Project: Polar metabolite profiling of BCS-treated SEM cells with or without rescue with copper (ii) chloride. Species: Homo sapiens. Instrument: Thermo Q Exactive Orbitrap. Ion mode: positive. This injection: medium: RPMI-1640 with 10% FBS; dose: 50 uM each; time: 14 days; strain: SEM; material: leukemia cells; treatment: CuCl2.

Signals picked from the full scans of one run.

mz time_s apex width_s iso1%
90.108 344 5.9e5 60 -
103.500 344 5.2e5 25 -
116.143 344 2.4e5 28 -
388.340 344 1.1e5 73 -
410.930 344 9.8e4 10 -
442.036 346 1.1e5 10 -
316.176 346 8.4e4 16 -
396.978 349 8.1e5 80 -
380.963 349 4.6e5 87 -
403.003 350 2.9e5 10 -
347.981 350 8.3e4 10 -
271.038 350 7.4e4 19 -
141.066 351 7.1e5 9 -
118.081 351 3.2e5 13 -
150.001 351 2.5e5 17 -
215.066 351 1.7e5 10 -
309.126 351 1.6e5 6 -
168.065 351 1.4e5 10 -
230.066 351 1.4e5 18 -
245.065 351 1.3e5 48 -
256.081 351 1.1e5 6 -
314.146 351 1.0e5 78 -
195.088 351 1.0e5 140 -
348.993 353 5.7e5 103 -
199.983 353 5.1e5 13 -
383.000 353 4.8e5 54 -
140.016 353 2.7e5 70 -
122.006 353 2.3e5 28 -
213.087 353 2.0e5 18 -
127.050 353 1.7e5 12 -
106.086 353 1.5e5 15 -
200.055 353 1.5e5 9 -
228.232 353 1.2e5 141 -
378.101 353 1.1e5 9 -
199.108 353 1.1e5 9 -
760.952 353 1.1e5 15 -
140.034 353 1.0e5 16 -
262.092 353 9.8e4 7 -
123.014 353 8.6e4 35 -
137.071 353 8.2e4 12 -
229.082 353 7.1e4 7 -
153.042 354 5.9e5 48 -
217.118 354 5.8e5 16 -
346.978 354 4.7e5 100 -
280.102 354 4.1e5 20 -
178.050 354 2.7e5 13 -
227.055 354 2.6e5 10 -
302.988 354 2.2e5 38 -
631.799 354 2.1e5 10 -
165.996 354 1.9e5 98 -
320.999 354 1.9e5 76 -
174.076 354 1.6e5 26 -
764.985 354 1.1e5 23 -
406.014 354 1.0e5 26 -
137.023 354 1.0e5 10 -
73.065 354 9.6e4 78 -
123.117 354 9.4e4 41 -
124.021 354 9.2e4 9 -
118.082 356 5.0e5 15 -
204.087 356 3.6e5 51 -
209.092 356 1.9e5 18 -
132.096 356 1.6e5 18 -
90.547 356 1.4e5 51 -
299.073 356 1.0e5 18 -
350.156 356 1.0e5 13 -
293.195 356 9.9e4 45 -
287.087 356 8.6e4 13 -
127.112 356 7.6e4 34 -
118.083 357 5.1e5 12 -
223.060 357 2.4e5 10 -
337.010 357 1.6e5 29 -
363.026 357 1.6e5 57 -
448.232 357 1.3e5 51 -
118.093 357 9.2e4 9 -
459.974 357 7.2e4 12 -
213.093 357 6.8e4 12 -
133.101 357 6.5e4 16 -
153.066 357 6.2e4 7 -
150.000 359 2.8e5 26 -
263.076 359 2.2e5 29 -
204.058 359 1.0e5 42 -
253.154 359 1.0e5 78 -
151.009 359 9.0e4 29 -
101.071 359 8.3e4 25 -
293.041 360 2.6e5 69 -
219.057 360 2.2e5 56 -
217.082 360 1.9e5 19 -
127.073 360 1.9e5 15 -
760.577 360 1.8e5 34 -
191.027 360 1.3e5 45 -
198.185 360 1.2e5 62 -
181.122 360 1.1e5 71 -
413.021 360 1.0e5 72 -
219.174 360 9.7e4 25 -
169.049 360 8.4e4 22 -
228.123 360 8.4e4 47 -
295.210 360 8.1e4 12 -
233.085 360 7.9e4 9 -
87.100 362 6.8e5 18 -
187.180 362 2.7e5 51 -
